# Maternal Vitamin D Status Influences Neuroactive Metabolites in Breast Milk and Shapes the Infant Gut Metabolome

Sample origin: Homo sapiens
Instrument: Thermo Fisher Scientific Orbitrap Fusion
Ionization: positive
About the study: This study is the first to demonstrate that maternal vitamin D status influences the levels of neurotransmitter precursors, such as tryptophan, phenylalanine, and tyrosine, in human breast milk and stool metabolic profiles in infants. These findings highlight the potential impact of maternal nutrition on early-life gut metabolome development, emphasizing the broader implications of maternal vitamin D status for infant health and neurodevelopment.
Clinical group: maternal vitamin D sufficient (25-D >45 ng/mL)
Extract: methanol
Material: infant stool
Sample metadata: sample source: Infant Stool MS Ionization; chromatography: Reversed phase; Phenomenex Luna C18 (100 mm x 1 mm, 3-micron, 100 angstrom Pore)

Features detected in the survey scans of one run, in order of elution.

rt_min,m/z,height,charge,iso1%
18.10,345.2172,3.7e4,1,27
18.10,389.1706,3.4e4,-,-
18.10,366.6265,3.3e4,2,53
18.10,339.1627,2.8e4,-,-
18.12,355.3683,4.1e4,1,23
18.14,371.2078,4.9e4,-,-
18.14,333.2635,4.3e4,1,22
18.15,387.2528,4.0e4,-,-
18.15,497.2927,2.9e4,-,-
18.15,297.2423,2.7e4,-,-
18.15,413.3736,2.5e4,-,-
18.16,633.3271,3.9e4,-,-
18.16,187.9596,2.3e4,-,-
18.17,539.1107,4.1e4,1,34
18.19,595.3388,6.8e4,-,-
18.21,591.3168,1.2e5,1,39
18.21,420.3215,5.6e4,1,27
18.25,137.9875,7.3e4,-,-
18.26,418.2123,3.1e4,-,-
18.26,392.2464,2.4e4,-,-
18.27,461.3040,2.8e4,-,-
18.30,583.2543,5.0e4,-,-
18.30,595.3734,2.8e4,-,-
18.31,371.3319,5.4e4,-,-
18.31,398.2358,4.6e4,1,27
18.32,470.3836,3.6e4,1,30
18.33,413.3048,2.3e4,-,-
18.34,156.9660,2.9e4,-,-
18.36,190.1339,8.9e4,-,-
18.36,369.3839,5.9e4,1,31
18.36,129.0546,7.8e4,-,-
18.36,631.2752,2.3e4,-,-
18.37,184.9609,3.2e4,-,-
18.38,438.3575,4.2e4,1,31
18.41,374.3626,3.4e4,-,-
18.42,414.3575,3.7e4,1,27
18.42,491.3297,1.3e5,-,-
18.43,375.2390,3.3e4,-,-
18.44,522.3785,1.1e5,1,37
18.47,378.1860,5.4e4,-,-
18.49,492.3331,4.1e4,-,-
18.50,226.1226,2.2e4,-,-
18.50,471.2408,5.6e4,-,-
18.52,199.9879,4.8e4,-,-
18.53,460.2724,2.7e4,1,27
18.54,508.3629,3.1e4,1,31
18.54,227.9828,2.6e4,-,-
18.54,383.3267,2.2e4,-,-
18.55,115.9641,7.4e4,-,-
18.55,378.6876,2.4e4,-,-
18.56,303.1702,2.7e4,-,-
18.58,172.1696,2.2e4,-,-
18.59,445.2946,6.1e4,1,34
18.59,481.3156,2.4e4,-,-
18.59,463.3051,2.3e4,1,27
18.60,432.3187,5.2e4,-,-
18.62,467.3363,4.6e4,-,-
18.63,431.3153,1.7e5,-,-
18.63,517.2938,4.8e4,-,-
18.63,413.3048,4.1e4,1,30
18.64,449.3259,5.0e4,1,32
18.65,331.2478,6.0e4,-,-
18.66,313.2372,4.2e4,-,-
18.66,295.2267,3.2e4,1,24
18.68,177.0546,6.2e4,-,-
18.68,198.1853,2.4e4,-,-
18.68,387.2892,3.1e4,-,-
18.68,452.3731,2.4e4,-,-
18.69,149.0233,1.2e5,-,-
18.71,223.0965,4.2e4,-,-
18.73,129.0546,8.1e4,-,-
18.77,464.3730,4.2e4,1,34
18.78,554.3470,4.0e4,1,42
18.78,619.3072,2.7e4,-,-
18.78,356.3523,3.0e4,-,-
18.82,371.3334,2.6e4,-,-
18.83,429.2996,2.6e4,1,38
18.84,549.3086,7.0e4,-,-
18.86,508.3628,5.2e4,-,-
18.86,448.2513,3.3e4,-,-
18.88,204.9668,3.1e4,-,-
18.91,550.3120,2.4e4,-,-
18.93,251.2005,3.3e4,1,21
18.95,312.1886,4.4e4,-,-
18.96,393.2974,7.9e4,-,-
19.00,533.3137,6.1e4,1,31
19.00,179.1067,4.4e4,1,17
19.01,497.2927,1.1e5,1,30
19.01,515.3032,2.5e4,-,-
19.01,394.3007,2.3e4,-,-
19.02,422.3375,4.5e4,1,30
19.02,533.4308,4.0e4,1,36
19.03,495.2770,3.2e4,-,-
19.05,497.4461,7.4e4,1,36
19.05,374.2357,2.7e4,1,23
19.07,252.9971,6.0e4,-,-
19.07,117.9595,3.0e4,-,-
19.08,251.0001,9.5e4,-,-
19.08,372.0658,7.2e4,1,14
19.08,613.3935,4.3e4,1,35
19.08,541.1262,2.8e4,-,-
19.08,376.0597,2.2e4,-,-
19.08,460.2724,2.2e4,-,-
19.10,129.0547,8.2e4,-,-
19.11,482.2281,1.4e5,1,29
19.11,480.2125,3.1e4,1,45
19.13,252.1230,4.3e4,-,-
19.13,358.3680,3.6e4,-,-
19.15,426.2612,3.0e4,-,-
19.19,376.2700,5.2e4,-,-
19.24,376.2768,3.5e4,-,-
19.25,237.1065,1.5e5,2,26
19.25,405.2167,2.2e4,2,54
19.26,475.1757,4.9e4,-,-
19.26,444.2965,3.3e4,1,37
19.26,216.6121,3.1e4,2,28
19.27,235.6024,1.2e5,1,26
19.27,395.2327,4.5e4,2,51
19.27,403.2181,3.3e4,2,49
19.27,585.2695,2.7e4,1,42
19.27,433.3421,2.5e4,-,-
19.28,236.1063,1.2e5,2,26
19.28,414.2150,4.8e4,1,28
19.28,348.1216,3.6e4,1,20
19.29,404.2190,6.2e4,2,49
19.29,238.1042,5.6e4,-,-
19.29,363.2758,4.9e4,-,-
19.29,257.6198,3.9e4,2,34
19.29,237.6081,3.8e4,-,-
19.29,402.7148,3.8e4,-,-
19.29,228.1201,8.6e4,2,30
19.29,235.6079,2.6e4,-,-
19.29,207.6068,2.3e4,-,-
19.31,437.3118,9.0e4,1,29
19.31,511.4615,5.7e4,1,42
19.31,463.3274,2.6e4,-,-
19.31,121.0648,3.3e4,-,-
19.31,423.3235,2.2e4,-,-
19.33,376.2728,6.3e4,-,-
19.35,184.0051,6.0e4,-,-
19.35,377.2550,4.8e4,-,-
19.36,183.0126,6.0e4,-,-
19.37,482.2280,1.2e5,1,29
19.37,371.3288,6.3e4,-,-
19.37,470.3987,4.0e4,1,35
19.39,440.3730,3.9e4,-,-
19.40,378.1859,7.6e4,2,50
19.40,424.2513,4.9e4,-,-
19.44,341.2621,6.2e4,-,-
19.44,387.1930,4.7e4,-,-
19.44,236.9386,2.2e4,-,-
19.46,449.3259,2.6e4,1,33
19.49,376.2512,1.5e5,-,-
19.50,371.3289,5.6e4,-,-
19.51,454.3887,4.5e4,1,32
19.51,129.0546,8.2e4,-,-
19.52,295.2267,4.2e4,-,-
19.56,111.5220,2.2e4,-,-
19.59,139.0179,2.3e4,-,-
19.64,319.1903,2.7e4,-,-
19.65,159.1492,2.7e4,-,-
19.67,504.4195,6.9e4,1,40
19.68,129.0546,8.4e4,-,-
19.72,432.2378,3.8e4,1,29
19.73,415.2113,1.3e5,1,28
19.73,460.2690,4.6e4,1,26
19.74,209.1900,3.0e4,-,-
19.74,389.2684,2.7e4,-,-
19.75,448.2513,3.1e4,-,-
19.78,533.3137,5.1e4,1,32
19.79,343.2663,2.5e4,-,-
19.80,295.1903,5.9e4,1,16
19.80,175.1117,2.4e4,-,-
19.80,450.2670,2.2e4,-,-
19.81,426.2671,2.9e4,-,-
19.81,183.0805,2.8e4,-,-
19.87,544.2569,2.3e4,-,-
19.90,378.1859,2.3e4,-,-
19.91,428.3813,3.0e4,-,-
19.92,306.2638,2.3e4,-,-
19.93,129.0547,8.5e4,-,-
19.93,195.0877,7.1e4,-,-
19.99,250.1186,3.1e4,1,20
20.01,437.3623,3.8e4,1,35
20.01,419.3518,5.4e4,-,-
20.01,519.3094,5.1e4,1,30
20.01,401.3412,3.5e4,-,-
20.04,297.2424,3.2e4,1,22
20.04,367.2779,2.7e4,-,-
20.05,251.1642,3.5e4,1,22
20.09,248.1295,7.4e4,2,32
20.09,357.2914,5.5e4,-,-
20.11,477.2520,2.9e4,-,-
20.12,371.3009,3.5e4,1,28
20.13,249.1272,3.4e4,-,-
20.14,339.2683,1.4e5,1,26
20.14,492.2164,7.0e4,1,32
20.14,487.2375,7.0e4,-,-
20.14,490.2457,5.9e4,1,28
20.14,488.2447,3.9e4,-,-
20.17,503.2862,3.6e4,-,-
20.19,357.2920,4.9e4,-,-
20.20,503.3146,2.4e4,1,32
20.21,402.2671,1.5e5,1,26
20.21,502.2828,1.3e5,-,-
20.23,129.0546,8.1e4,-,-
20.30,129.0546,8.0e4,-,-
20.30,174.1277,3.9e4,-,-
20.33,494.3236,7.1e4,-,-
20.33,546.2726,4.5e4,1,33
20.33,419.3001,4.4e4,-,-
20.33,410.2722,2.8e4,-,-
20.33,562.2850,2.5e4,-,-
20.33,517.2275,2.4e4,-,-
20.34,371.3353,3.2e4,-,-
20.36,219.1128,3.6e4,1,15
20.42,156.9907,1.0e5,1,6
20.46,210.1853,4.8e4,-,-
20.47,129.0546,9.1e4,-,-
20.51,386.3991,1.3e5,1,30
20.54,544.2569,3.7e4,-,-
20.54,402.3446,5.2e4,-,-
20.54,419.3518,3.3e4,-,-
20.56,383.3306,1.6e5,1,31
20.56,417.3361,2.4e4,-,-
20.57,401.3412,1.6e5,-,-
20.57,435.3466,3.1e4,-,-
20.61,437.3623,2.9e4,-,-
20.61,102.0339,2.4e4,-,-
20.62,129.0546,8.4e4,-,-
20.63,355.2632,9.4e4,1,29
20.63,490.2008,3.2e4,-,-
20.63,204.0866,2.5e4,-,-
20.64,541.1263,7.6e4,1,31
20.65,129.0546,8.4e4,-,-
20.66,543.1245,3.3e4,-,-
20.66,417.3766,2.7e4,-,-
20.68,170.0964,8.8e4,-,-
20.68,535.2930,2.3e4,1,33
20.69,456.4043,4.7e4,1,33
20.70,441.2803,4.3e4,1,18
20.70,376.2513,2.7e4,-,-
20.73,371.3290,5.6e4,-,-
20.75,129.0546,9.0e4,-,-
20.75,299.2580,2.3e4,-,-
20.78,483.3271,5.8e4,1,16
20.79,371.3323,5.3e4,-,-
20.81,416.3732,1.1e5,-,-
20.81,415.3204,6.8e4,1,31
20.81,452.2826,3.9e4,1,31
20.81,492.8352,5.1e4,2,62
20.81,165.9829,2.6e4,-,-
20.81,428.2825,2.5e4,-,-
20.85,371.3006,4.1e4,-,-
20.90,401.3412,7.9e4,1,31
20.90,315.2529,4.3e4,1,20
20.90,111.5220,2.3e4,-,-
20.93,297.2424,2.9e4,1,20
20.94,490.4250,4.0e4,1,35
20.94,429.2996,3.2e4,1,33
20.96,273.2576,2.6e4,1,28
20.98,532.2933,5.3e4,1,31
20.99,202.1802,4.8e4,-,-
21.01,514.2828,6.8e4,1,30
21.01,229.0859,1.1e5,1,15
21.03,371.3034,4.0e4,1,25
21.03,354.2851,3.0e4,-,-
21.05,129.0546,8.8e4,-,-
21.11,399.3256,7.5e4,1,35
21.11,417.3361,4.2e4,-,-
21.11,466.2924,3.6e4,1,25
21.12,358.2952,6.7e4,-,-
21.12,295.2267,3.3e4,1,22
21.14,552.3711,2.8e4,-,-
21.16,399.3579,1.2e5,1,28
21.16,520.3393,1.1e5,1,32
21.16,313.2373,2.4e4,1,28
21.17,197.1536,3.0e4,-,-
21.18,516.2984,1.1e5,1,31
21.18,253.1798,5.3e4,1,19
21.19,371.3009,4.8e4,1,22
21.23,124.0870,8.1e4,-,-
21.24,299.2580,4.6e4,-,-
21.24,281.2475,2.5e4,1,24
21.27,400.4147,6.1e4,1,30
21.27,112.9668,2.6e4,-,-
21.27,371.3006,4.7e4,-,-
21.29,478.2980,2.2e4,1,40
21.32,129.0546,9.3e4,-,-
21.33,392.2542,3.6e4,-,-
21.35,371.3008,4.9e4,-,-
21.43,219.1955,6.4e4,-,-
21.43,371.3285,5.3e4,-,-
21.43,313.2736,3.7e4,-,-
21.46,276.1232,2.8e4,-,-
21.47,129.0546,9.7e4,-,-
21.50,371.3294,5.9e4,-,-
21.51,303.2529,2.2e4,-,-
21.54,466.2924,6.6e4,1,22
21.55,297.1467,1.0e5,2,31
21.55,298.1443,4.2e4,2,34
21.56,295.6425,4.9e4,1,22
21.56,267.6470,4.5e4,2,25
21.56,518.3210,2.8e4,-,-
21.59,371.3305,4.4e4,-,-
21.59,549.3085,3.1e4,-,-
21.60,296.1462,3.0e4,-,-
21.60,200.2009,2.5e4,-,-
21.62,129.0546,9.3e4,-,-
21.64,211.1693,3.3e4,1,16
21.64,165.9829,2.7e4,-,-
21.68,371.3006,5.1e4,1,18
21.69,404.2826,2.5e4,-,-
21.69,111.5220,2.6e4,-,-
21.69,315.1954,2.5e4,1,29
21.70,129.0546,9.7e4,-,-
21.72,147.0652,7.9e4,-,-
21.73,217.1046,3.9e4,-,-
21.74,369.2934,1.2e5,1,25
21.74,165.9829,2.8e4,-,-
21.77,124.0870,8.6e4,-,-
21.77,393.2974,1.4e5,1,28
21.78,388.3420,5.2e4,-,-
21.81,149.0233,1.2e5,-,-
21.82,413.3736,1.3e5,1,26
21.82,279.1590,9.7e4,1,18
21.82,129.0546,9.4e4,-,-
21.82,371.3007,4.7e4,-,-
21.83,167.0339,4.3e4,1,13
21.87,246.6235,3.7e4,2,26
21.87,267.1368,2.7e4,-,-
21.89,276.1232,1.5e5,2,26
21.90,277.1209,5.3e4,2,31
21.91,274.6191,7.2e4,1,21
21.91,496.3585,6.4e4,-,-
21.91,371.3286,5.9e4,-,-
21.91,476.2744,2.7e4,1,30
21.91,498.2880,2.4e4,-,-
21.91,480.7488,2.4e4,2,68
21.91,371.3340,2.4e4,-,-
21.92,371.3303,5.7e4,-,-
21.92,275.1229,5.2e4,2,29
21.92,504.2732,3.9e4,1,21
21.92,494.2897,3.8e4,2,59
21.93,436.2821,9.0e4,1,20
21.93,113.5725,2.4e4,-,-
21.93,274.6245,2.3e4,-,-
21.94,502.2738,8.1e4,-,-
21.96,503.2756,9.6e4,2,42
21.96,313.2736,2.9e4,-,-
21.96,454.2672,2.9e4,-,-
21.97,501.7716,1.0e5,-,-
21.97,328.3210,5.3e4,-,-
21.98,496.2554,3.8e4,1,24
21.99,454.2726,5.0e4,-,-
21.99,371.3006,5.4e4,-,-
21.99,165.9829,2.6e4,-,-
21.99,306.6537,2.6e4,-,-
21.99,276.6523,2.5e4,-,-
22.01,414.4304,1.4e5,1,27
22.01,515.3125,1.3e5,-,-
22.01,288.1602,3.8e4,2,48
22.01,502.7754,2.9e4,-,-
22.01,520.3269,2.8e4,-,-
22.01,595.2555,2.7e4,-,-
22.02,525.7984,8.2e4,2,36
22.02,268.1487,6.1e4,2,21
22.02,275.6331,4.9e4,-,-
22.02,534.2952,4.1e4,-,-
22.02,497.3080,3.5e4,-,-
22.02,317.6599,2.9e4,-,-
22.02,184.1121,2.9e4,-,-
22.02,124.3365,2.8e4,-,-
22.02,124.0864,1.1e5,-,-
22.02,306.1519,1.0e5,-,-
22.02,478.3190,2.3e4,-,-
22.03,129.0546,1.0e5,-,-
22.03,478.3284,4.0e4,-,-
22.03,521.7969,2.8e4,2,74
22.03,516.3165,2.3e4,-,-
22.04,515.8141,7.5e4,-,-
22.04,124.3349,3.9e4,-,-
22.04,304.6478,2.7e4,-,-
22.04,373.2694,2.7e4,-,-
22.04,173.5446,2.4e4,-,-
22.05,524.8007,1.5e5,2,68
22.05,497.3197,1.1e5,-,-
22.05,295.6481,7.0e4,-,-
22.05,499.4503,5.1e4,-,-
22.05,493.2564,5.1e4,-,-
22.05,307.1497,3.9e4,-,-
22.05,493.2456,2.8e4,1,44
22.05,499.4615,2.7e4,1,37
22.05,275.1347,2.4e4,-,-
22.06,296.6480,5.1e4,-,-
22.06,299.1431,3.6e4,2,41
22.06,280.1715,2.5e4,2,33
22.07,298.6459,6.6e4,-,-
22.08,294.6448,3.2e4,2,35
22.08,496.4337,2.4e4,-,-
